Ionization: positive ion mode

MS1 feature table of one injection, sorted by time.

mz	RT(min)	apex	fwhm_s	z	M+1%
272.936	5.64	8.1e3	3	-	-
278.027	5.64	2.9e3	12	-	-
177.954	5.64	3.3e3	9	-	-
447.380	5.65	2.5e3	3	-	-
577.522	5.65	2.4e3	2	-	-
154.002	5.66	2.5e3	3	-	-
788.607	5.66	2.5e3	3	-	-
282.907	5.66	3.9e3	2	-	-
629.548	5.67	2.4e3	4	-	-
350.254	5.68	5.9e3	5	1	29
384.295	5.68	3.4e3	2	1	21
257.979	5.68	3.0e3	3	-	-
446.309	5.68	3.0e3	3	-	-
228.267	5.69	3.9e3	3	-	-
219.899	5.69	3.0e3	27	-	-
273.958	5.69	2.6e3	3	-	-
256.954	5.70	4.0e3	28	-	-
176.554	5.70	3.9e3	50	-	-
272.933	5.71	8.7e3	9	-	-
236.999	5.71	4.4e3	3	-	-
412.781	5.71	2.3e3	5	-	-
284.295	5.72	5.6e3	3	-	-
215.924	5.72	2.4e3	17	-	-
300.289	5.72	6.8e3	2	1	24
229.139	5.73	4.0e3	4	-	-
218.977	5.73	2.3e3	5	-	-
249.918	5.73	3.1e3	11	-	-
273.955	5.74	2.8e3	2	-	-
279.092	5.74	8.4e3	13	-	-
289.143	5.74	8.1e3	2	-	-
625.245	5.74	3.3e3	3	1	37
441.209	5.74	3.2e3	3	-	-
117.958	5.74	2.5e3	50	-	-
787.601	5.74	2.4e3	20	-	-
282.903	5.75	4.2e3	5	-	-
606.553	5.75	2.6e3	40	-	-
416.336	5.76	3.9e3	2	1	27
125.084	5.76	3.8e3	20	-	-
231.907	5.77	6.2e3	9	-	-
151.036	5.77	5.5e3	19	-	-
400.271	5.77	2.8e3	9	-	-
261.110	5.77	2.7e3	3	-	-
237.002	5.77	5.0e3	3	-	-
452.275	5.77	4.5e3	3	1	26
229.142	5.77	4.0e3	3	-	-
374.321	5.77	2.6e3	2	-	-
257.979	5.78	3.0e3	2	-	-
177.951	5.78	3.0e3	4	-	-
245.917	5.78	2.3e3	5	-	-
272.933	5.79	7.5e3	3	-	-
242.282	5.79	4.1e3	2	-	-
240.267	5.79	2.5e3	3	-	-
606.548	5.79	2.7e3	4	-	-
279.096	5.80	8.2e3	3	-	-
266.638	5.81	6.7e3	4	2	31
282.903	5.81	3.9e3	2	-	-
372.310	5.81	8.5e3	2	1	21
255.010	5.81	3.3e3	28	-	-
502.292	5.82	1.6e4	4	1	26
304.301	5.82	1.1e4	3	1	22
497.196	5.82	2.8e3	4	-	-
255.193	5.83	5.9e3	3	-	-
361.272	5.83	5.1e3	8	1	27
231.910	5.83	5.7e3	3	-	-
299.218	5.84	1.4e4	3	1	15
257.975	5.84	3.1e3	7	-	-
229.139	5.84	4.0e3	7	-	-
273.955	5.84	2.8e3	4	-	-
177.955	5.84	2.8e3	1	-	-
273.958	5.85	2.9e3	4	-	-
628.537	5.85	2.5e3	36	-	-
245.917	5.85	2.3e3	25	-	-
125.083	5.85	3.6e3	3	-	-
133.063	5.85	3.0e3	56	-	-
414.757	5.85	2.8e3	56	-	-
527.130	5.86	1.5e4	3	1	26
343.245	5.86	3.0e3	3	-	-
112.005	5.86	2.4e3	4	-	-
399.769	5.86	6.2e3	34	-	-
217.104	5.86	3.5e3	21	-	-
302.305	5.87	4.2e3	3	-	-
415.353	5.88	1.3e4	3	1	25
282.903	5.88	3.9e3	3	-	-
266.641	5.88	3.3e3	3	-	-
231.907	5.89	5.5e3	4	-	-
478.327	5.89	2.8e3	36	-	-
606.553	5.90	2.6e3	13	-	-
520.339	5.91	1.6e4	3	1	27
279.650	5.91	5.2e3	3	-	-
125.087	5.91	4.1e3	7	-	-
279.096	5.91	8.0e3	3	-	-
279.647	5.91	5.1e3	2	-	-
156.986	5.91	2.3e3	55	-	-
255.945	5.92	1.3e4	7	-	-
544.339	5.93	3.9e3	2	1	32
442.356	5.93	2.9e3	4	-	-
229.142	5.93	3.8e3	3	-	-
217.104	5.93	3.7e3	7	-	-
256.954	5.93	3.5e3	10	-	-
282.903	5.94	4.0e3	4	-	-
577.518	5.94	2.8e3	21	-	-
478.332	5.94	2.5e3	2	-	-
216.950	5.94	2.3e3	20	-	-
482.320	5.95	1.0e4	3	1	25
272.936	5.95	8.9e3	8	-	-
249.918	5.95	2.4e3	7	-	-
204.888	5.95	2.3e3	19	-	-
177.950	5.96	2.8e3	3	-	-
231.910	5.96	5.2e3	4	-	-
125.083	5.96	4.4e3	3	-	-
482.326	5.97	1.0e4	4	1	27
526.292	5.97	4.0e3	3	1	31
149.082	5.97	3.6e3	87	-	-
273.958	5.97	2.4e3	3	-	-
398.326	5.98	5.4e3	3	1	22
237.002	5.98	4.6e3	6	-	-
788.616	5.98	2.9e3	14	-	-
303.646	5.98	2.9e3	3	2	29
283.020	5.98	2.3e3	4	-	-
568.339	5.99	8.3e3	2	1	32
494.319	5.99	3.8e3	2	-	-
473.199	5.99	3.7e3	3	1	28
516.240	5.99	2.4e3	2	-	-
502.294	6.00	9.1e3	3	1	27
460.277	6.00	2.4e3	3	-	-
457.399	6.01	9.8e3	3	1	28
790.554	6.01	3.4e3	66	-	-
400.273	6.01	2.9e3	15	-	-
321.212	6.01	1.5e4	2	-	-
198.940	6.01	1.3e4	32	-	-
188.919	6.01	1.3e4	1	-	-
318.880	6.01	1.1e4	1	-	-
319.195	6.01	7.8e3	2	-	-
558.291	6.01	4.7e3	1	-	-
100.112	6.01	4.6e3	2	-	-
77.037	6.01	3.7e3	1	-	-
255.942	6.02	1.2e4	4	-	-
271.656	6.02	5.7e3	3	2	38
241.976	6.02	2.5e3	5	-	-
322.129	6.02	2.4e3	3	-	-
313.635	6.02	2.4e3	3	-	-
566.322	6.02	2.3e3	3	-	-
542.320	6.02	1.5e4	3	1	28
604.291	6.02	9.6e3	3	1	34
321.623	6.02	5.8e3	3	-	-
520.575	6.02	5.7e3	2	-	-
621.283	6.02	3.4e3	3	-	-
330.123	6.02	3.2e3	4	-	-
278.027	6.02	2.7e3	10	-	-
291.646	6.03	8.2e3	4	2	39
327.077	6.03	4.9e3	3	-	-
436.280	6.04	3.3e3	3	-	-
177.954	6.04	3.0e3	17	-	-
413.272	6.04	2.7e3	12	-	-
437.198	6.05	2.6e3	3	-	-
606.555	6.05	2.8e3	14	-	-
204.891	6.05	2.6e3	10	-	-
125.085	6.06	4.5e3	9	-	-
272.933	6.06	7.8e3	7	-	-
530.292	6.06	2.5e3	5	-	-
289.153	6.07	3.2e3	3	-	-
478.327	6.07	3.1e3	2	-	-
629.549	6.07	2.4e3	7	-	-
359.238	6.08	2.9e3	17	-	-
330.336	6.09	8.7e3	3	1	21
272.936	6.10	7.5e3	7	-	-
151.035	6.11	5.1e3	29	-	-
266.247	6.11	2.9e3	3	-	-
273.955	6.11	2.7e3	3	-	-
255.945	6.11	1.1e4	41	-	-
249.918	6.11	2.3e3	14	-	-
424.341	6.12	1.1e4	3	1	24
282.903	6.12	4.0e3	7	-	-
235.169	6.12	3.8e3	3	-	-
412.777	6.12	2.9e3	39	-	-
301.075	6.13	3.9e3	67	-	-
508.339	6.13	3.1e3	3	1	28
236.999	6.13	4.6e3	14	-	-
437.194	6.13	2.9e3	2	-	-
298.347	6.13	2.5e3	1	-	-
279.096	6.14	8.4e3	3	-	-
229.139	6.14	4.2e3	13	-	-
790.554	6.14	3.3e3	107	-	-
787.602	6.14	3.0e3	22	-	-
532.388	6.14	2.9e3	7	-	-
454.292	6.15	1.1e4	3	1	22
313.273	6.15	9.5e3	3	1	20
369.351	6.15	6.6e3	69	-	-
246.623	6.15	3.4e3	2	-	-
455.293	6.15	2.3e3	3	-	-
256.954	6.15	3.6e3	19	-	-
570.355	6.15	2.7e3	3	-	-
359.244	6.15	2.3e3	3	-	-
279.233	6.16	5.2e3	4	1	19
219.899	6.16	2.3e3	2	-	-
462.296	6.16	7.9e3	3	-	-
413.272	6.16	3.2e3	18	-	-
257.979	6.16	2.7e3	5	-	-
282.907	6.17	3.7e3	2	-	-
240.099	6.17	2.9e3	3	-	-
518.321	6.17	1.6e4	3	1	24
580.291	6.17	8.7e3	3	1	31
309.625	6.17	5.7e3	2	2	31
597.277	6.17	2.9e3	3	1	38
496.568	6.17	2.6e3	2	-	-
301.635	6.17	2.4e3	3	-	-
336.219	6.17	2.4e3	3	-	-
100.510	6.18	2.7e3	50	-	-
282.903	6.19	3.9e3	13	-	-
400.271	6.19	3.4e3	15	-	-
278.027	6.19	2.5e3	9	-	-
239.966	6.20	8.4e3	53	-	-
272.933	6.20	7.4e3	9	-	-
257.975	6.20	2.7e3	4	-	-
125.083	6.21	4.7e3	5	-	-
273.951	6.21	2.5e3	6	-	-
255.942	6.21	1.2e4	4	-	-
215.924	6.21	2.3e3	3	-	-
332.332	6.22	3.7e3	3	-	-
332.328	6.22	3.6e3	3	1	25
437.195	6.22	3.2e3	5	-	-
229.139	6.23	4.1e3	19	-	-
400.275	6.23	3.5e3	3	-	-
354.288	6.23	2.9e3	3	-	-
481.313	6.23	2.9e3	3	-	-
261.130	6.23	3.0e3	9	-	-
437.188	6.23	2.9e3	4	-	-
303.232	6.24	3.2e3	3	-	-
796.538	6.25	1.3e4	3	1	41
801.496	6.25	3.5e3	3	1	50
257.979	6.25	3.3e3	3	-	-
217.104	6.26	4.5e3	17	-	-
255.010	6.26	2.6e3	17	-	-
773.441	6.26	2.4e3	3	-	-
546.355	6.26	9.0e3	3	1	29
301.074	6.26	3.8e3	17	-	-
292.654	6.26	3.4e3	3	-	-
387.222	6.26	2.3e3	3	2	46
757.467	6.27	1.6e4	3	-	-
125.083	6.27	4.5e3	8	-	-
336.310	6.27	2.9e3	2	-	-
255.631	6.28	7.4e3	3	2	25
729.415	6.28	4.1e3	3	1	39
291.253	6.28	3.8e3	3	-	-
736.512	6.28	3.5e3	3	1	42
492.241	6.28	1.9e4	3	1	21
449.196	6.28	1.4e4	3	1	24
454.511	6.28	8.9e3	2	-	-
357.259	6.28	6.1e3	3	1	22
691.461	6.28	5.2e3	3	-	-
490.222	6.28	4.5e3	3	-	-
538.245	6.28	4.1e3	3	1	36
282.277	6.28	3.1e3	3	-	-
335.277	6.28	3.0e3	3	-	-
288.600	6.28	2.8e3	2	-	-
555.233	6.28	2.7e3	3	-	-
255.628	6.29	7.0e3	3	2	27
259.147	6.29	3.1e3	3	-	-
366.142	6.29	2.4e3	3	-	-
472.214	6.29	2.4e3	3	-	-
692.484	6.29	5.8e3	3	1	35
494.288	6.30	1.3e4	2	2	41
647.436	6.30	1.1e4	3	-	-
664.721	6.30	7.8e3	2	-	-
685.391	6.30	6.1e3	3	-	-
343.196	6.30	5.0e3	3	2	39
513.259	6.30	2.9e3	2	2	38
177.956	6.31	7.1e3	4	-	-
258.643	6.31	5.0e3	2	-	-
782.558	6.31	5.0e3	5	1	44
665.258	6.31	4.8e3	3	1	38
595.259	6.31	3.1e3	3	1	37
603.296	6.31	1.8e4	3	1	23
301.634	6.31	1.4e4	3	2	39
564.312	6.31	1.2e4	3	1	35
280.170	6.31	1.1e4	2	-	-
526.301	6.31	1.1e4	2	2	55
497.972	6.31	1.0e4	2	-	-
289.177	6.31	8.7e3	3	-	-
318.117	6.31	8.0e3	4	-	-
259.658	6.31	7.3e3	2	-	-
356.528	6.31	7.1e3	2	3	52
269.647	6.31	7.0e3	1	-	-
277.665	6.31	6.1e3	2	2	38
586.305	6.31	6.1e3	3	1	31
602.271	6.31	5.7e3	3	-	-
502.347	6.31	5.3e3	2	-	-
557.800	6.31	4.9e3	2	-	-
258.640	6.31	4.6e3	3	-	-
619.262	6.31	4.3e3	2	-	-
267.943	6.31	4.0e3	2	-	-
565.783	6.31	3.7e3	2	-	-
302.635	6.31	3.6e3	3	-	-
327.122	6.31	3.5e3	3	-	-
297.146	6.31	3.5e3	3	2	36
296.621	6.31	3.4e3	3	-	-
319.125	6.31	3.0e3	3	-	-
534.789	6.31	2.6e3	2	-	-
784.580	6.31	2.4e3	22	1	42
317.610	6.31	2.4e3	4	-	-
482.740	6.31	2.3e3	3	-	-
620.690	6.32	1.7e4	2	-	-
507.326	6.32	9.9e3	3	2	56
279.092	6.32	9.1e3	27	-	-
648.466	6.32	8.8e3	3	1	31
641.365	6.32	8.1e3	4	1	39
598.277	6.32	6.6e3	3	-	-
374.189	6.32	5.5e3	3	-	-
618.246	6.32	5.1e3	3	-	-
524.299	6.32	4.6e3	2	1	37
310.632	6.32	3.9e3	2	-	-
762.973	6.32	3.8e3	2	2	89
570.265	6.32	3.3e3	3	-	-
664.245	6.32	3.2e3	3	-	-
304.610	6.32	2.8e3	3	-	-
681.236	6.32	2.6e3	3	-	-
321.689	6.32	2.3e3	3	-	-
603.410	6.32	1.4e4	3	-	-
321.182	6.32	5.6e3	4	2	38
480.309	6.33	1.7e4	3	1	26
339.289	6.33	1.1e4	3	1	22
475.214	6.33	3.1e3	4	-	-
604.437	6.33	1.2e4	3	-	-
299.171	6.34	6.7e3	4	2	34
544.338	6.34	4.3e3	3	1	30
280.657	6.34	1.1e4	3	-	-
402.355	6.34	8.3e3	3	-	-
560.409	6.35	1.6e4	3	1	26
365.135	6.35	1.3e4	8	-	-
762.598	6.35	2.5e3	4	-	-
532.619	6.35	1.7e4	3	-	-
553.310	6.35	1.1e4	3	1	26
435.310	6.35	7.2e3	4	2	58
561.419	6.35	4.5e3	3	-	-
168.024	6.35	3.1e3	11	-	-
257.975	6.36	2.5e3	5	-	-
278.027	6.36	2.3e3	14	-	-
332.331	6.36	1.7e4	3	1	25
359.207	6.36	2.8e3	2	-	-
516.387	6.37	1.9e4	3	1	26
399.252	6.37	1.7e4	3	-	-
488.583	6.37	9.1e3	2	-	-
509.287	6.37	8.7e3	3	1	26
255.144	6.37	5.0e3	4	2	33
493.541	6.37	4.1e3	3	-	-
261.130	6.37	2.7e3	1	-	-
118.065	6.37	1.8e4	242	1	9
465.258	6.37	7.0e3	4	-	-
437.199	6.37	6.2e3	6	-	-
449.501	6.37	5.6e3	2	-	-
315.180	6.37	5.2e3	4	1	22
147.035	6.37	3.6e3	17	-	-
546.363	6.37	3.1e3	3	1	29
343.284	6.37	2.4e3	4	-	-
384.305	6.38	1.0e4	4	-	-
405.464	6.38	7.4e3	2	-	-
377.205	6.38	4.2e3	4	1	26
121.065	6.38	3.2e3	4	-	-
271.154	6.38	1.1e4	3	1	22
356.279	6.38	6.0e3	5	1	28
377.209	6.38	4.8e3	3	1	23
385.314	6.38	2.3e3	5	-	-
184.003	6.39	1.0e4	42	-	-
606.554	6.39	2.6e3	12	-	-
398.768	6.39	2.5e3	4	-	-
124.960	6.39	2.4e3	23	-	-
507.290	6.39	2.3e3	4	-	-
753.522	6.39	2.3e3	10	-	-
463.262	6.39	4.4e3	4	1	29
201.974	6.39	2.4e3	32	-	-
413.275	6.40	3.2e3	3	-	-
257.979	6.40	2.4e3	3	-	-
371.265	6.41	7.2e3	34	1	27
272.936	6.41	6.8e3	2	-	-
231.907	6.41	4.8e3	9	-	-
282.907	6.42	3.5e3	5	-	-
256.958	6.42	3.0e3	3	-	-
236.999	6.42	4.1e3	2	-	-
284.330	6.43	1.1e4	3	1	19
257.975	6.43	2.6e3	5	-	-
238.943	6.43	2.6e3	17	-	-
603.412	6.44	2.5e3	15	-	-
146.980	6.44	3.2e3	4	-	-
536.225	6.44	2.8e3	3	-	-
581.245	6.44	2.3e3	2	-	-
339.289	6.45	1.9e4	3	1	25
480.530	6.45	1.7e4	2	-	-
260.133	6.45	1.0e4	3	-	-
787.605	6.45	4.1e3	3	-	-
457.202	6.45	3.8e3	2	-	-
459.242	6.45	3.7e3	3	-	-
301.609	6.45	3.2e3	3	-	-
308.293	6.45	2.7e3	3	-	-
498.229	6.45	4.6e3	4	-	-
268.636	6.45	2.8e3	3	2	46
372.348	6.46	6.2e3	3	-	-
520.307	6.46	4.9e3	3	2	56
272.666	6.47	1.0e4	3	2	47
478.277	6.47	6.1e3	2	2	41
239.636	6.47	5.2e3	3	-	-
